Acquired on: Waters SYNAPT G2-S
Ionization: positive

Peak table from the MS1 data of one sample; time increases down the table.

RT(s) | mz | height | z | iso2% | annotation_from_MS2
221 | 332.243 | 7.0e3 | - | - |
221 | 367.136 | 6.9e3 | 1 | - |
224 | 170.060 | 2.0e5 | - | - |
224 | 115.055 | 8.4e3 | - | - |
224 | 407.167 | 7.3e3 | - | - |
224 | 359.131 | 4.5e3 | - | - |
224 | 365.121 | 3.1e3 | 1 | - |
229 | 369.152 | 6.6e4 | 1 | - |
229 | 130.065 | 3.0e4 | - | - |
229 | 421.146 | 1.1e4 | 1 | - |
229 | 302.196 | 9.6e3 | - | - |
229 | 328.212 | 6.2e3 | - | - |
229 | 311.148 | 4.7e3 | - | - |
229 | 159.117 | 4.2e3 | - | - |
229 | 391.134 | 4.0e3 | 1 | - |
229 | 293.137 | 3.3e3 | - | - |
229 | 471.218 | 3.0e3 | - | - |
233 | 207.101 | 4.1e3 | - | - |
233 | 274.201 | 3.4e3 | - | - |
236 | 383.131 | 3.9e4 | 1 | - |
236 | 483.146 | 3.2e4 | 1 | 4 |
236 | 425.143 | 1.7e4 | 1 | - |
236 | 449.141 | 1.1e4 | - | - |
236 | 407.133 | 8.0e3 | 1 | - |
236 | 343.138 | 6.8e3 | - | - |
236 | 443.153 | 5.5e3 | 1 | - |
236 | 233.117 | 4.4e3 | - | - |
236 | 167.107 | 3.5e3 | - | - |
236 | 263.089 | 3.2e3 | - | - |
236 | 497.125 | 3.1e3 | 1 | 51 |
241 | 185.115 | 5.3e3 | - | - |
241 | 481.130 | 4.9e3 | 1 | - |
241 | 251.126 | 4.3e3 | - | - |
241 | 397.147 | 4.0e3 | - | - |
244 | 199.180 | 3.4e3 | - | - |
249 | 399.162 | 3.5e3 | - | - |
253 | 369.152 | 3.7e4 | 1 | - |
253 | 265.105 | 1.5e4 | 1 | - |
253 | 227.059 | 4.9e3 | - | - |
253 | 211.094 | 3.5e3 | - | - |
257 | 161.060 | 9.7e3 | - | - |
257 | 451.193 | 7.9e3 | - | - |
257 | 197.081 | 6.3e3 | - | - |
257 | 435.126 | 5.7e3 | 1 | - |
257 | 133.065 | 3.9e3 | - | - |
261 | 409.183 | 3.1e3 | - | - |
264 | 130.066 | 4.4e4 | - | - |
264 | 221.078 | 6.1e3 | - | - |
264 | 409.146 | 4.3e3 | 1 | - |
269 | 271.165 | 3.5e5 | - | - |
269 | 130.050 | 6.7e4 | 1 | - |
269 | 254.139 | 4.4e4 | - | - |
269 | 129.066 | 3.4e4 | - | - |
269 | 328.212 | 2.7e4 | - | - |
269 | 125.096 | 2.5e4 | - | - |
269 | 295.152 | 1.5e4 | - | - |
269 | 253.154 | 1.1e4 | - | - |
269 | 315.128 | 7.9e3 | - | - |
269 | 267.120 | 7.4e3 | - | - |
269 | 226.144 | 3.7e3 | - | - |
269 | 280.088 | 3.2e3 | - | - |
273 | 369.152 | 1.8e6 | 1 | 2 |
273 | 311.149 | 1.7e5 | 1 | - | C16H23O6+
273 | 715.312 | 1.4e5 | - | - |
273 | 429.173 | 1.1e5 | 1 | - |
273 | 385.125 | 5.1e4 | 1 | - |
273 | 265.144 | 4.4e4 | - | - |
273 | 135.117 | 4.2e4 | - | - |
273 | 107.086 | 2.9e4 | - | - |
273 | 193.120 | 2.6e4 | 1 | - |
273 | 153.128 | 2.4e4 | - | - |
273 | 247.133 | 2.3e4 | - | - |
273 | 184.057 | 1.3e4 | - | - |
273 | 509.162 | 1.1e4 | - | - |
273 | 257.117 | 7.7e3 | - | - |
273 | 231.138 | 7.6e3 | - | - |
273 | 249.149 | 7.3e3 | - | - |
273 | 445.147 | 6.8e3 | - | - |
273 | 253.142 | 6.7e3 | - | - |
273 | 105.070 | 6.5e3 | - | - |
273 | 118.065 | 6.2e3 | - | - |
273 | 123.081 | 5.4e3 | - | - |
273 | 219.138 | 5.2e3 | - | - |
273 | 203.071 | 5.1e3 | - | - |
273 | 177.128 | 5.0e3 | - | - |
273 | 141.018 | 4.7e3 | - | - |
273 | 163.112 | 4.6e3 | - | - |
273 | 201.128 | 4.3e3 | - | - |
273 | 223.133 | 4.2e3 | - | - |
273 | 301.162 | 4.2e3 | - | - |
273 | 281.078 | 4.1e3 | - | - |
273 | 195.139 | 4.1e3 | - | - |
273 | 159.117 | 3.8e3 | - | - |
273 | 165.127 | 3.8e3 | - | - |
273 | 172.976 | 3.6e3 | - | - |
273 | 205.122 | 3.6e3 | - | - |
273 | 147.117 | 3.5e3 | - | - |
273 | 199.021 | 3.3e3 | - | - |
273 | 239.107 | 3.2e3 | - | - |
273 | 143.086 | 3.2e3 | - | - |
273 | 203.107 | 3.1e3 | - | - |
273 | 145.102 | 3.1e3 | - | - |
281 | 223.072 | 4.5e3 | - | - |
286 | 285.185 | 8.4e3 | - | - |
286 | 333.131 | 5.0e3 | - | - |
289 | 369.151 | 4.5e5 | 1 | - |
289 | 311.149 | 3.1e4 | - | - | C16H23O6+
289 | 193.062 | 2.3e4 | - | - |
289 | 391.133 | 1.8e4 | 1 | - |
289 | 265.143 | 1.0e4 | - | - |
289 | 431.122 | 6.3e3 | - | - |
289 | 283.154 | 5.9e3 | - | - |
289 | 310.086 | 3.2e3 | - | - |
292 | 328.212 | 9.1e3 | - | - |
297 | 121.065 | 5.4e3 | - | - |
297 | 163.075 | 5.3e3 | - | - |
301 | 165.091 | 5.2e3 | - | - |
301 | 537.229 | 3.9e3 | - | - |
301 | 137.988 | 3.4e3 | - | - |
305 | 369.151 | 5.3e4 | 1 | - |
305 | 330.227 | 3.3e4 | - | - |
305 | 452.191 | 1.7e4 | - | - |
305 | 209.117 | 7.3e3 | - | - |
305 | 449.177 | 5.1e3 | 1 | - |
305 | 193.121 | 4.5e3 | - | - |
305 | 391.132 | 4.3e3 | - | - |
309 | 267.120 | 6.6e4 | 1 | - |
309 | 303.086 | 1.3e4 | - | - |
309 | 283.086 | 5.2e3 | - | - |
309 | 203.107 | 4.0e3 | - | - |
309 | 289.102 | 3.6e3 | - | - |
314 | 501.099 | 4.2e3 | 1 | - |
317 | 195.912 | 3.9e3 | - | - |
325 | 286.201 | 9.6e5 | 1 | - |
325 | 227.128 | 3.2e4 | - | - |
325 | 249.109 | 6.2e3 | - | - |
325 | 407.166 | 5.8e3 | - | - |
325 | 297.167 | 4.6e3 | - | - |
333 | 330.227 | 6.3e4 | - | - |
333 | 463.156 | 4.8e4 | 1 | - | C21H28NaO10+
333 | 363.104 | 2.2e4 | - | - |
333 | 151.076 | 1.6e4 | - | - |
333 | 247.133 | 7.1e3 | - | - |
337 | 170.060 | 1.0e5 | - | - |
337 | 115.054 | 4.7e3 | - | - |
345 | 407.167 | 9.3e3 | 1 | - |
345 | 308.184 | 8.7e3 | - | - |
348 | 276.160 | 3.9e4 | - | - |
348 | 425.140 | 3.0e3 | - | - |
353 | 267.122 | 5.0e4 | - | - |
353 | 328.212 | 1.3e4 | - | - |
353 | 207.101 | 1.0e4 | - | - |
353 | 249.112 | 8.3e3 | - | - |
353 | 125.097 | 7.5e3 | - | - |
353 | 221.117 | 3.3e3 | - | - |
357 | 369.151 | 2.8e4 | - | - |
357 | 411.162 | 7.6e3 | - | - |
357 | 501.229 | 5.8e3 | - | - |
357 | 409.182 | 5.0e3 | - | - |
357 | 365.193 | 4.8e3 | - | - |
362 | 469.203 | 5.8e4 | - | - |
362 | 295.206 | 1.2e4 | - | - |
362 | 467.188 | 8.1e3 | - | - |
362 | 235.169 | 7.1e3 | - | - |
362 | 411.200 | 6.0e3 | - | - |
362 | 298.201 | 5.7e3 | - | - |
362 | 385.146 | 5.7e3 | - | - |
362 | 341.121 | 5.2e3 | - | - |
362 | 223.096 | 4.5e3 | - | - |
362 | 463.157 | 4.0e3 | - | - |
365 | 278.175 | 7.1e5 | 1 | - | C16H24NO3+
365 | 454.206 | 2.9e5 | - | - | C22H32NO9+
365 | 330.227 | 2.8e5 | 1 | - |
365 | 476.188 | 1.1e5 | - | - |
365 | 477.172 | 2.5e4 | - | - |
365 | 165.091 | 1.6e4 | - | - |
365 | 450.176 | 1.6e4 | 1 | - |
365 | 289.219 | 7.4e3 | - | - |
365 | 167.107 | 5.4e3 | - | - |
365 | 229.143 | 3.5e3 | - | - |
365 | 435.162 | 3.2e3 | - | - |
370 | 253.143 | 1.1e5 | - | - |
370 | 314.223 | 1.0e5 | - | - |
370 | 334.199 | 2.7e4 | - | - |
370 | 275.125 | 2.6e4 | - | - |
370 | 123.117 | 2.4e4 | - | - |
370 | 455.187 | 8.4e3 | - | - |
370 | 453.208 | 5.7e3 | - | - |
374 | 310.201 | 1.1e6 | - | - |
374 | 464.191 | 4.7e5 | - | - | C23H30NO9+
374 | 145.065 | 1.9e5 | - | - |
374 | 565.260 | 6.4e4 | 1 | - |
374 | 290.175 | 3.6e4 | - | - |
374 | 115.054 | 3.5e4 | - | - |
374 | 251.128 | 3.2e4 | - | - |
374 | 486.172 | 2.4e4 | - | - |
374 | 163.076 | 2.1e4 | - | - |
374 | 308.186 | 2.0e4 | - | - |
374 | 117.070 | 1.7e4 | - | - |
374 | 478.172 | 1.6e4 | 1 | - |
374 | 507.256 | 1.2e4 | - | - |
374 | 119.086 | 9.2e3 | - | - |
374 | 255.211 | 8.5e3 | - | - |
374 | 217.159 | 7.3e3 | - | - |
374 | 277.142 | 7.1e3 | - | - |
374 | 203.070 | 5.4e3 | - | - |
374 | 159.117 | 4.8e3 | - | - |
374 | 332.183 | 4.2e3 | - | - |
377 | 457.203 | 1.9e5 | - | - |
377 | 301.219 | 9.0e4 | - | - |
377 | 223.169 | 2.2e4 | - | - |
377 | 205.159 | 1.0e4 | - | - |
377 | 187.148 | 7.0e3 | - | - |
377 | 449.177 | 6.9e3 | - | - |
377 | 139.112 | 6.7e3 | - | - |
377 | 479.186 | 6.2e3 | - | - |
377 | 379.211 | 4.8e3 | - | - |
377 | 263.126 | 4.3e3 | - | - |
377 | 161.096 | 4.2e3 | - | - |
377 | 322.200 | 3.4e3 | - | - |
377 | 105.070 | 3.1e3 | - | - |
377 | 233.153 | 2.9e3 | - | - |
377 | 472.157 | 2.9e3 | - | - |
382 | 354.100 | 1.2e5 | - | - | C16H20NO6S+
382 | 347.222 | 1.1e5 | - | - |
382 | 329.211 | 6.6e4 | - | - |
382 | 274.144 | 6.0e4 | 1 | - |
382 | 296.126 | 1.9e4 | 1 | - |
382 | 411.162 | 1.7e4 | 1 | - |
382 | 276.159 | 1.4e4 | - | - |
382 | 269.190 | 1.0e4 | - | - |
382 | 281.136 | 1.0e4 | - | - |
382 | 151.112 | 8.3e3 | - | - |
382 | 217.032 | 8.0e3 | - | - |
382 | 437.178 | 7.1e3 | - | - |
382 | 133.102 | 6.6e3 | - | - |
382 | 299.200 | 6.0e3 | - | - |
382 | 251.179 | 5.6e3 | - | - |
382 | 235.131 | 5.4e3 | - | - |
382 | 317.211 | 4.6e3 | - | - |
382 | 145.101 | 4.6e3 | - | - |
382 | 189.055 | 4.5e3 | - | - |
382 | 297.167 | 4.3e3 | - | - |
382 | 409.147 | 3.9e3 | - | - |
382 | 325.128 | 3.3e3 | - | - |
382 | 229.123 | 3.1e3 | - | - |
386 | 311.204 | 1.7e5 | - | - |
386 | 365.120 | 1.6e5 | 1 | - |
386 | 288.159 | 5.5e4 | - | - |
386 | 199.022 | 2.5e4 | - | - |
386 | 253.195 | 2.2e4 | 1 | - |
386 | 271.206 | 2.1e4 | 1 | - |
386 | 412.284 | 2.1e4 | - | - |
386 | 430.294 | 1.5e4 | - | - |
386 | 189.089 | 1.4e4 | - | - |
386 | 505.239 | 1.2e4 | - | - |
386 | 358.259 | 1.1e4 | - | - |
386 | 121.101 | 9.8e3 | - | - |
386 | 490.263 | 8.6e3 | - | - |
386 | 435.198 | 8.6e3 | 1 | - |
386 | 149.096 | 8.1e3 | - | - |
386 | 233.117 | 5.7e3 | - | - |
386 | 291.120 | 5.0e3 | 1 | - |
386 | 201.164 | 4.1e3 | - | - |
386 | 493.166 | 3.9e3 | - | - |
386 | 172.976 | 3.0e3 | - | - |
390 | 476.190 | 4.9e4 | 1 | - |
390 | 367.136 | 4.8e4 | 1 | - |
390 | 349.125 | 3.2e4 | - | - |
390 | 355.263 | 2.9e4 | 1 | - |
390 | 373.273 | 2.0e4 | - | - |
390 | 201.055 | 1.6e4 | - | - |
390 | 327.144 | 1.6e4 | - | - |
390 | 337.252 | 5.9e3 | - | - |
390 | 389.120 | 4.6e3 | - | - |
390 | 204.087 | 4.1e3 | - | - |
390 | 147.080 | 3.9e3 | - | - |
394 | 336.217 | 1.8e5 | - | - |
394 | 413.178 | 7.2e4 | 1 | - |
394 | 287.200 | 2.3e4 | - | - |
394 | 503.224 | 2.0e4 | - | - |
394 | 351.141 | 1.6e4 | - | - |
394 | 237.147 | 9.6e3 | - | - |
394 | 293.136 | 9.3e3 | - | - |
394 | 549.266 | 9.1e3 | - | - |
394 | 338.139 | 6.4e3 | - | - |
394 | 427.195 | 6.4e3 | - | - |
394 | 191.106 | 5.3e3 | - | - |
394 | 429.150 | 5.2e3 | - | - |
394 | 249.110 | 4.5e3 | - | - |
394 | 179.143 | 4.5e3 | - | - |
394 | 397.184 | 3.9e3 | - | - |
394 | 354.227 | 3.9e3 | - | - |
394 | 130.050 | 3.6e3 | - | - |
394 | 311.147 | 3.4e3 | - | - |
399 | 302.175 | 9.8e4 | - | - |
399 | 478.206 | 8.0e4 | - | - |
399 | 303.236 | 4.0e4 | - | - |
399 | 153.128 | 3.6e4 | - | - |
399 | 465.247 | 2.3e4 | - | - |
399 | 135.117 | 2.1e4 | - | - |
399 | 356.243 | 1.1e4 | - | - |
399 | 255.211 | 7.5e3 | - | - |
399 | 273.110 | 7.1e3 | - | - |
399 | 135.080 | 6.6e3 | - | - |
399 | 177.092 | 6.2e3 | - | - |
399 | 107.086 | 4.4e3 | - | - |
399 | 395.168 | 3.8e3 | - | - |
399 | 391.209 | 3.0e3 | - | - |
402 | 313.220 | 3.5e4 | - | - |
402 | 451.193 | 3.2e4 | 1 | - |
402 | 430.295 | 2.1e4 | - | - |
402 | 439.193 | 1.2e4 | 1 | - |
402 | 353.157 | 1.2e4 | - | - |
402 | 465.172 | 8.2e3 | - | - |
402 | 275.162 | 4.7e3 | - | - |
402 | 189.164 | 4.0e3 | - | - |
402 | 329.157 | 3.5e3 | - | - |
402 | 147.117 | 3.3e3 | - | - |
406 | 295.152 | 2.4e4 | - | - |
406 | 204.087 | 2.4e4 | - | - |
406 | 138.055 | 2.3e4 | - | - |
406 | 197.081 | 1.0e4 | - | - |
406 | 437.214 | 9.2e3 | - | - |
406 | 498.173 | 5.2e3 | - | - |
406 | 279.158 | 4.9e3 | - | - |
406 | 504.185 | 3.8e3 | - | - |
406 | 360.217 | 3.7e3 | - | - |
406 | 273.147 | 3.6e3 | - | - |
411 | 314.233 | 3.4e5 | 1 | - |
411 | 255.159 | 1.3e4 | - | - |
411 | 149.097 | 1.2e4 | - | - |
411 | 355.263 | 1.2e4 | - | - |
411 | 121.101 | 8.4e3 | - | - |
411 | 213.147 | 8.0e3 | - | - |
411 | 318.173 | 6.6e3 | - | - |
411 | 131.086 | 6.3e3 | - | - |
411 | 589.298 | 5.9e3 | - | - |
411 | 118.065 | 3.2e3 | - | - |
414 | 219.174 | 2.6e4 | - | - |
414 | 357.278 | 1.8e4 | 1 | - |
414 | 358.258 | 1.4e4 | 1 | - |
414 | 591.313 | 1.2e4 | 1 | - |
414 | 391.136 | 1.2e4 | 1 | - |
414 | 319.190 | 7.7e3 | - | - |
414 | 453.172 | 7.5e3 | - | - |
414 | 477.209 | 6.6e3 | - | - |
414 | 355.173 | 6.5e3 | - | - |
414 | 495.221 | 5.0e3 | - | - |
414 | 301.180 | 5.0e3 | - | - |
414 | 326.232 | 4.8e3 | - | - |
414 | 165.091 | 4.8e3 | - | - |
419 | 535.286 | 2.5e4 | - | - |
419 | 257.226 | 1.8e4 | - | - |
419 | 441.208 | 9.4e3 | 1 | - |
419 | 161.132 | 8.4e3 | - | - |
419 | 179.143 | 7.9e3 | - | - |
419 | 137.133 | 5.9e3 | - | - |
419 | 283.242 | 3.9e3 | - | - |
419 | 537.264 | 3.1e3 | - | - |
423 | 209.117 | 9.7e4 | - | - |
423 | 467.151 | 8.8e4 | - | - |
423 | 414.300 | 5.3e4 | - | - | C26H40NO3+
423 | 261.110 | 1.6e4 | 1 | - |
423 | 369.151 | 1.4e4 | - | - |
423 | 485.234 | 9.6e3 | 1 | 79 |
423 | 415.193 | 5.7e3 | - | - |
423 | 651.369 | 5.7e3 | - | - |
423 | 511.250 | 5.5e3 | - | - |
423 | 223.133 | 3.5e3 | - | - |
428 | 431.242 | 6.8e4 | - | - |
428 | 255.211 | 6.2e4 | 1 | - |
428 | 409.149 | 4.0e4 | - | - |
428 | 489.245 | 2.5e4 | - | - |
428 | 273.221 | 2.0e4 | - | - |
428 | 380.116 | 1.8e4 | - | - |
428 | 437.214 | 1.5e4 | - | - |
428 | 251.128 | 1.4e4 | - | - |
428 | 300.160 | 1.2e4 | - | - |
428 | 479.224 | 1.1e4 | - | - |
428 | 413.177 | 1.1e4 | - | - |
428 | 393.151 | 9.3e3 | - | - |
428 | 341.249 | 6.4e3 | - | - |
428 | 340.249 | 5.5e3 | - | - |
428 | 322.141 | 4.9e3 | - | - |
428 | 251.164 | 4.6e3 | - | - |
428 | 199.148 | 3.1e3 | - | - |
431 | 299.237 | 6.9e3 | - | - |
431 | 325.162 | 4.7e3 | - | - |
435 | 405.151 | 1.3e4 | - | - |
439 | 319.226 | 1.4e4 | - | - |
439 | 301.216 | 5.2e3 | - | - |
439 | 555.308 | 4.5e3 | - | - |
443 | 279.232 | 1.1e4 | - | - |
443 | 342.263 | 5.9e3 | - | - |
443 | 443.224 | 4.3e3 | - | - |
443 | 455.262 | 3.4e3 | - | - |
443 | 337.234 | 2.9e3 | - | - |
448 | 359.183 | 5.7e3 | - | - |
448 | 395.167 | 4.0e3 | - | - |
